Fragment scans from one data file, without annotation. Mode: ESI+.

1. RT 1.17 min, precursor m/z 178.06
122.0724 / 12
135.0439 / 36
146.0360 / 5
147.0438 / 9
149.0595 / 92
150.0673 / 15
163.0388 / 100

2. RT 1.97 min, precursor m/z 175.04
118.0411 / 5
119.0489 / 42
145.0283 / 4
146.0361 / 5
147.0438 / 100
157.0394 / 9
159.0075 / 19

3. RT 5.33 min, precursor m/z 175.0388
118.0410 / 4
119.0489 / 42
145.0282 / 3
146.0360 / 6
147.0438 / 100
157.0394 / 8
159.0074 / 21

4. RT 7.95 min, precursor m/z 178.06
119.0489 / 4
122.0723 / 12
135.0439 / 34
146.0358 / 4
147.0439 / 8
149.0596 / 91
150.0674 / 15
161.0597 / 4
163.0388 / 100

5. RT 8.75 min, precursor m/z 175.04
118.0411 / 4
119.0489 / 40
145.0284 / 3
146.0363 / 6
147.0439 / 100
157.0394 / 7
159.0075 / 19

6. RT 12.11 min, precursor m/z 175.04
118.0412 / 4
119.0489 / 42
145.0282 / 4
146.0361 / 6
147.0439 / 100
157.0395 / 8
159.0075 / 19

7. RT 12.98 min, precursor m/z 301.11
144.9158 / 7
148.1545 / 7
162.9794 / 7
189.1899 / 6
198.9257 / 9
248.2352 / 7
250.9097 / 6
260.9205 / 6
269.0811 / 12
270.0886 / 100
271.0955 / 7
273.1121 / 79
275.0006 / 6
286.0839 / 37

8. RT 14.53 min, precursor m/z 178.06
121.0645 / 4
122.0723 / 11
135.0439 / 35
146.0359 / 3
147.0440 / 9
149.0595 / 92
150.0674 / 14
161.0594 / 3
163.0388 / 100

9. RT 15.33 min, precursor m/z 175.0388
118.0411 / 4
119.0489 / 41
145.0281 / 4
146.0360 / 6
147.0439 / 100
157.0395 / 8
159.0075 / 19

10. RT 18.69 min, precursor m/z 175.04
118.0410 / 4
119.0488 / 40
145.0279 / 4
146.0359 / 6
147.0438 / 100
157.0395 / 8
159.0075 / 20

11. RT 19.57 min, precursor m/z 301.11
100.9739 / 5
131.8799 / 6
160.0062 / 5
185.9474 / 5
198.9320 / 8
241.0857 / 14
242.0955 / 8
250.8779 / 6
269.0818 / 15
270.0886 / 100
271.0596 / 8
271.0969 / 6
273.1121 / 79
286.0842 / 35

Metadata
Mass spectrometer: LTQ Orbitrap
Study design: Reference polyphenol standards (flavonoids) were analysed by direct infusion nanoESI with multi-stage MSn fragmentation to build spectral trees. The aim is compound differentiation and annotation, not a biological comparison.
This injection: material: polyphenol standard compound; run type: standard; extract: 75% methanol with 0.1% formic acid
Data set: MSn study of polyphenol standards
